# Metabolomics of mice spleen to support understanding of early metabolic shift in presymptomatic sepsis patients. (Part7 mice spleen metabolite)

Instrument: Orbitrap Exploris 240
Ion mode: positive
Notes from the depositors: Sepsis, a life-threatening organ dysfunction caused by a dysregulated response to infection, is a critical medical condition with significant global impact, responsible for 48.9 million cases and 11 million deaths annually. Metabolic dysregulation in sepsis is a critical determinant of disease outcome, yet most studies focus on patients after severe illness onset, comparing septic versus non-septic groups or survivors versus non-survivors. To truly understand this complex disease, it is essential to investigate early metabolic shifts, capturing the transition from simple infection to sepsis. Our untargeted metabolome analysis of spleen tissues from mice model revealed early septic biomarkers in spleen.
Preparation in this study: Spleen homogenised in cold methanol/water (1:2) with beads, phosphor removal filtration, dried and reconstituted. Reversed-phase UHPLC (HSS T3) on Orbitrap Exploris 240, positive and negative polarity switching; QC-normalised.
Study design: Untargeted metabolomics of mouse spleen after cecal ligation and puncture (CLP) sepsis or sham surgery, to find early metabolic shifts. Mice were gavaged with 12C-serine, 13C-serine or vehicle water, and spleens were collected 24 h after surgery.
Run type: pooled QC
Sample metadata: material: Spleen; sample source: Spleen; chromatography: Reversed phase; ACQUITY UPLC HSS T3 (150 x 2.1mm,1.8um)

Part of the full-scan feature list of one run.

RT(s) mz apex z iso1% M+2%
393 76.568 3.1e5 - - -
393 471.222 3.0e5 - - -
393 528.883 3.0e5 - - -
393 164.074 1.3e6 - - -
393 285.124 1.3e6 - - -
393 320.161 1.1e6 - - -
393 580.293 9.3e5 3 113 -
393 631.717 8.1e5 3 114 -
393 345.213 6.2e5 - - -
393 503.324 5.7e5 1 25 -
393 252.166 3.8e5 - - -
393 871.149 3.3e5 - - -
394 334.176 2.2e6 - - -
394 651.917 1.7e6 2 68 -
394 434.947 1.5e6 3 82 -
394 347.171 9.3e5 - - -
394 369.153 9.1e5 - - -
394 575.778 7.4e5 2 69 -
394 513.274 6.5e5 - - -
394 557.650 5.6e5 - - -
394 86.107 5.5e5 - - -
394 555.319 4.0e5 - - -
394 435.211 3.7e5 - - -
394 716.384 3.5e5 2 61 -
394 836.472 3.4e5 - - -
394 801.913 2.9e5 - - -
395 332.218 2.6e6 - - -
395 282.142 2.5e6 - - -
395 120.081 2.4e6 - - -
395 540.259 1.9e6 2 55 -
395 132.102 1.8e6 - - -
395 656.349 1.5e6 2 73 -
395 253.152 1.5e6 - - -
395 483.238 1.0e6 - - -
395 364.187 9.7e5 1 14 -
395 354.200 5.7e5 - - -
395 201.123 4.6e5 - - -
395 326.148 4.6e5 - - -
395 619.744 3.9e5 - - -
395 495.318 1.4e6 - - -
395 130.086 8.2e5 - - -
395 738.400 7.4e5 - - -
395 295.165 7.3e5 - - -
395 727.423 6.3e5 - - -
395 774.171 6.1e5 2 114 -
395 377.185 5.9e5 - - -
395 351.132 5.2e5 - - -
395 542.799 4.5e5 - - -
396 699.417 2.7e6 2 86 -
396 267.168 2.4e6 - - -
396 86.096 2.4e6 - - -
396 415.219 2.0e6 - - -
396 644.909 1.7e6 2 68 -
396 655.396 1.6e6 3 97 -
396 430.275 1.4e6 3 63 -
396 458.309 1.3e6 - - -
396 288.192 7.7e5 - - -
396 658.816 7.6e5 - - -
396 302.207 7.3e5 - - -
396 490.286 6.5e5 - - -
396 384.190 6.1e5 - - -
396 738.149 5.6e5 2 132 -
396 187.108 3.4e5 - - -
397 626.822 2.9e6 2 74 -
397 418.208 2.4e6 - - -
397 296.158 2.3e6 - - -
397 256.166 2.1e6 - - -
397 257.150 2.0e6 - - -
397 440.191 1.5e6 - - -
397 630.805 1.1e6 2 77 -
397 466.614 1.1e6 3 86 -
397 385.245 1.0e6 - - -
397 650.706 9.6e5 3 125 -
397 336.192 8.4e5 - - -
397 646.773 7.5e5 2 68 -
397 68.869 7.4e5 - - -
397 418.551 7.1e5 3 41 -
397 331.989 6.3e5 3 98 -
397 592.838 5.9e5 2 68 -
397 491.799 4.6e5 - - -
397 395.263 4.2e5 - - -
397 646.272 3.1e5 - - -
397 310.174 3.0e5 - - -
397 316.223 2.4e6 1 20 -
397 642.101 1.2e6 2 84 -
397 495.767 9.1e5 2 48 -
397 338.205 8.2e5 - - -
397 855.798 6.3e5 3 117 -
397 407.229 4.9e5 - - -
397 405.215 4.8e5 - - -
397 739.095 4.3e5 - - -
397 173.128 3.9e5 - - -
398 774.587 8.7e5 - - -
398 397.748 8.4e5 - - -
398 774.730 8.3e5 - - -
398 447.227 7.6e5 3 90 -
398 905.685 6.9e5 - - -
398 774.300 6.8e5 - - -
398 774.444 6.6e5 - - -
398 903.349 6.5e5 3 85 -
398 783.731 6.4e5 - - -
398 557.329 6.0e5 - - -
398 774.874 5.7e5 - - -
398 791.740 5.5e5 - - -
398 903.183 5.4e5 3 150 -
398 905.518 5.3e5 2 97 -
398 781.729 5.2e5 - - -
398 399.260 5.2e5 - - -
398 911.850 4.5e5 - - -
398 923.528 4.3e5 - - -
398 429.211 3.4e5 - - -
398 913.850 3.0e5 3 138 -
399 687.885 1.3e6 2 51 -
399 392.218 1.2e6 1 24 -
399 776.447 1.0e6 - - -
399 687.634 8.5e5 2 119 -
399 776.589 8.4e5 - - -
399 776.302 7.4e5 - - -
399 879.340 6.5e5 - - -
399 668.874 5.9e5 - - -
399 681.329 5.6e5 2 74 -
399 753.722 5.4e5 - - -
399 776.732 5.4e5 - - -
399 793.885 5.2e5 - - -
399 926.029 4.9e5 - - -
399 794.027 4.9e5 - - -
399 732.092 4.6e5 - - -
399 783.589 4.5e5 - - -
399 781.451 4.5e5 - - -
399 776.875 4.5e5 - - -
399 912.016 4.3e5 - - -
399 879.174 3.8e5 3 136 -
399 783.876 3.8e5 - - -
399 754.295 3.5e5 - - -
399 923.863 3.3e5 - - -
399 925.864 3.1e5 - - -
399 74.483 3.1e5 - - -
399 446.276 2.9e5 - - -
399 771.446 2.7e5 - - -
399 73.704 2.3e6 - - -
399 631.594 1.9e6 2 90 -
399 642.373 1.7e6 2 66 -
399 690.289 1.7e6 2 72 -
399 73.760 1.7e6 - - -
399 277.118 1.3e6 - - -
399 698.849 1.1e6 2 70 -
399 336.138 1.0e6 - - -
399 753.865 8.4e5 - - -
399 701.280 7.9e5 2 76 -
399 73.815 6.8e5 - - -
399 754.008 6.6e5 - - -
399 689.787 5.8e5 - - -
399 662.681 5.6e5 - - -
399 676.389 5.5e5 2 64 -
399 793.741 5.4e5 - - -
399 679.516 5.2e5 - - -
399 754.151 5.1e5 - - -
399 923.695 4.2e5 - - -
399 761.292 4.1e5 - - -
399 350.205 4.0e5 - - -
399 685.312 3.8e5 - - -
399 679.767 3.7e5 - - -
399 899.684 3.3e5 - - -
399 682.303 3.1e5 - - -
399 413.276 3.1e5 - - -
399 683.373 2.7e5 - - -
400 308.160 2.8e6 - - -
400 213.160 2.6e6 - - -
400 225.121 2.3e6 - - -
400 631.844 2.1e6 2 38 -
400 430.302 1.7e6 - - -
400 375.202 1.6e6 1 21 -
400 841.790 1.4e6 3 141 -
400 382.245 1.0e6 1 20 -
400 143.118 9.5e5 - - -
400 486.292 8.4e5 - - -
400 575.778 6.2e5 - - -
400 171.113 5.9e5 - - -
400 771.302 4.8e5 - - -
400 534.311 4.8e5 - - -
400 761.008 4.1e5 - - -
400 362.210 4.1e5 - - -
400 879.675 4.0e5 - - -
400 73.703 2.8e5 - - -
400 722.882 2.8e5 - - -
401 918.473 2.3e6 3 124 -
401 290.150 1.8e6 - - -
401 956.816 1.7e6 3 174 -
401 566.275 1.0e6 2 55 -
401 651.545 8.2e5 - - -
401 720.146 7.5e5 - - -
401 720.396 6.3e5 - - -
401 560.845 5.1e5 - - -
401 510.328 4.1e5 - - -
401 421.243 3.3e5 - - -
401 812.819 3.0e5 - - -
401 435.259 2.5e6 - - -
401 813.679 2.4e6 1 66 -
401 160.075 1.7e6 - - -
401 710.906 1.2e6 2 68 -
401 185.128 1.1e6 - - -
401 267.168 9.9e5 - - -
401 157.133 8.7e5 - - -
401 590.968 8.0e5 3 102 -
401 651.746 7.7e5 - - -
401 609.656 7.5e5 3 100 -
401 719.897 4.1e5 - - -
401 589.353 3.9e5 - - -
401 483.646 2.8e5 3 82 -
402 241.094 2.4e6 - - -
402 267.134 1.6e6 - - -
402 332.218 7.4e5 - - -
402 289.115 6.1e5 - - -
402 366.202 5.8e5 - - -
402 319.108 4.9e5 - - -
402 104.053 3.3e5 - - -
402 373.187 2.8e5 - - -
403 480.251 1.8e6 2 53 -
403 664.105 1.5e6 - - -
403 788.909 8.4e5 2 117 -
403 412.209 5.9e5 - - -
403 749.409 4.8e5 - - -
403 749.160 4.2e5 2 73 -
403 554.812 4.1e5 - - -
403 267.180 3.7e5 - - -
403 397.185 3.4e5 - - -
403 884.805 2.9e5 3 183 -
403 257.150 2.8e6 1 13 -
403 520.333 2.4e6 1 22 -
403 275.160 2.2e6 1 14 -
403 237.123 1.0e6 - - -
403 419.209 8.6e5 2 37 -
403 309.181 6.9e5 - - -
403 259.105 6.7e5 - - -
403 527.314 6.3e5 - - -
403 628.663 5.9e5 3 118 -
403 664.607 5.0e5 - - -
403 817.182 4.9e5 2 122 -
403 799.927 4.9e5 - - -
403 799.674 4.6e5 2 90 -
403 285.121 3.8e5 - - -
403 229.155 3.4e5 - - -
403 601.353 2.8e5 - - -
404 407.265 1.6e6 - - -
404 318.181 1.5e6 - - -
404 582.786 1.5e6 2 58 -
404 400.184 1.2e6 1 19 -
404 817.434 7.3e5 2 63 -
404 357.214 6.7e5 - - -
404 186.149 4.8e5 - - -
404 240.180 4.6e5 - - -
404 654.149 4.6e5 - - -
404 453.283 4.2e5 - - -
404 654.349 3.7e5 - - -
404 612.698 3.6e5 3 81 -
404 473.279 3.6e5 - - -
404 713.422 3.5e5 1 48 -
404 578.338 3.3e5 - - -
404 654.549 3.0e5 - - -
405 649.380 1.2e6 2 75 -
405 283.126 7.2e5 - - -
405 492.318 4.4e5 - - -
405 164.074 4.3e5 - - -
405 306.191 3.2e5 - - -
405 435.273 3.1e5 - - -
405 243.170 2.4e6 1 12 -
405 490.246 1.8e6 2 51 -
405 490.290 1.4e6 2 54 -
405 273.121 9.9e5 - - -
405 132.102 5.8e5 - - -
405 340.260 5.7e5 - - -
405 206.154 4.6e5 - - -
405 302.149 4.1e5 - - -
405 322.176 3.6e5 - - -
405 123.117 2.8e5 - - -
406 180.102 9.0e5 - - -
406 331.650 8.7e5 2 34 -
406 301.152 8.2e5 - - -
406 206.084 5.0e5 - - -
406 158.081 4.2e5 - - -
406 662.293 3.9e5 - - -
406 310.150 3.8e5 - - -
406 425.276 3.8e5 - - -
407 605.406 2.0e6 2 64 -
407 564.359 1.9e6 1 30 -
407 528.790 1.6e6 2 56 -
407 309.145 8.3e5 - - -
407 291.134 7.2e5 - - -
407 193.143 6.9e5 - - -
407 275.113 6.5e5 - - -
407 403.940 5.4e5 - - -
407 319.106 4.9e5 - - -
407 362.208 4.3e5 - - -
407 315.105 4.0e5 - - -
407 233.102 3.8e5 - - -
407 117.091 3.0e5 - - -
407 401.276 1.3e6 1 18 -
407 333.156 1.2e6 - - -
407 355.138 1.2e6 - - -
407 444.277 8.9e5 2 54 -
407 413.276 8.0e5 - - -
407 435.257 4.9e5 - - -
407 707.420 4.6e5 2 77 -
407 215.125 3.9e5 - - -
407 414.740 3.8e5 - - -
407 574.684 3.0e5 3 79 -
407 812.951 2.8e5 2 66 -
407 796.990 2.8e5 2 90 -
408 572.814 2.2e6 2 60 -
408 527.753 1.2e6 2 69 -
408 347.171 8.2e5 - - -
408 483.964 6.8e5 3 80 -
408 423.258 4.9e5 - - -
409 295.129 1.0e6 - - -
409 352.221 1.0e6 - - -
409 299.138 8.6e5 - - -
409 387.297 8.3e5 - - -
409 213.160 3.2e5 - - -
409 199.144 2.8e5 - - -
409 415.303 1.6e6 1 23 -
409 679.875 7.9e5 2 88 -
409 660.602 6.9e5 2 53 -
409 660.350 6.3e5 2 108 -
409 496.314 6.0e5 - - -
409 817.327 4.9e5 - - -
409 817.185 4.8e5 - - -
409 880.132 4.1e5 3 124 -
409 612.413 3.8e5 - - -
409 817.471 3.6e5 - - -
410 608.384 1.3e6 1 29 -
410 316.223 1.2e6 - - -
410 573.283 8.1e5 2 65 -
410 433.245 6.3e5 - - -
410 350.207 5.2e5 - - -
410 595.641 4.9e5 - - -
410 372.189 3.8e5 - - -
410 271.108 3.7e5 - - -
410 953.549 3.0e5 - - -
410 185.128 2.9e5 - - -
410 596.310 2.8e5 - - -
410 612.106 2.8e5 - - -
411 210.110 1.8e6 - - -
411 905.510 1.3e6 2 86 -
411 605.120 9.9e5 - - -
411 761.644 7.2e5 2 73 -
411 188.128 7.1e5 - - -
411 604.920 7.1e5 - - -
411 317.126 6.0e5 - - -
411 761.392 5.3e5 2 116 -
411 120.081 4.8e5 - - -
411 769.625 4.7e5 2 52 -
411 67.113 4.6e5 - - -
411 84.017 4.5e5 - - -
411 67.150 4.5e5 - - -
411 379.095 4.4e5 - - -
411 487.195 4.4e5 - - -
411 611.336 4.2e5 3 82 -
411 605.721 4.2e5 - - -
411 523.349 4.1e5 - - -
411 504.302 3.6e5 - - -
411 84.045 3.5e5 - - -
411 769.875 3.4e5 - - -
411 153.091 3.2e5 - - -
411 152.107 3.2e5 - - -
411 709.623 1.6e6 2 44 -
411 290.150 1.3e6 - - -
411 709.373 1.1e6 2 135 -
411 500.356 9.7e5 - - -
411 605.320 8.5e5 - - -
411 605.521 6.2e5 - - -
411 302.207 5.9e5 - - -
411 359.229 3.8e5 - - -
411 232.154 3.4e5 - - -
411 618.233 3.1e5 - - -
411 141.091 3.0e5 - - -
412 342.239 1.7e6 1 16 -
412 487.259 1.5e6 2 50 -
412 155.107 1.1e6 - - -
412 675.327 1.1e6 2 73 -
412 692.862 6.6e5 - - -
412 173.117 5.4e5 - - -
412 744.227 4.9e5 - - -
412 692.612 4.6e5 2 114 -
412 744.027 3.9e5 - - -
412 567.900 3.0e5 - - -
413 172.133 1.9e6 1 10 -
413 226.141 1.0e6 - - -
413 652.412 8.1e5 1 28 -
413 194.115 5.6e5 - - -
413 109.101 4.2e5 - - -
413 787.053 3.9e5 - - -
413 623.317 3.5e5 3 136 -
413 699.782 3.1e5 - - -
413 874.476 3.0e5 - - -
413 316.166 2.5e6 - - -
413 773.907 2.2e6 2 55 -
413 773.657 1.4e6 2 137 -
413 619.325 8.4e5 - - -
413 619.528 7.8e5 - - -
413 564.642 6.8e5 3 90 -
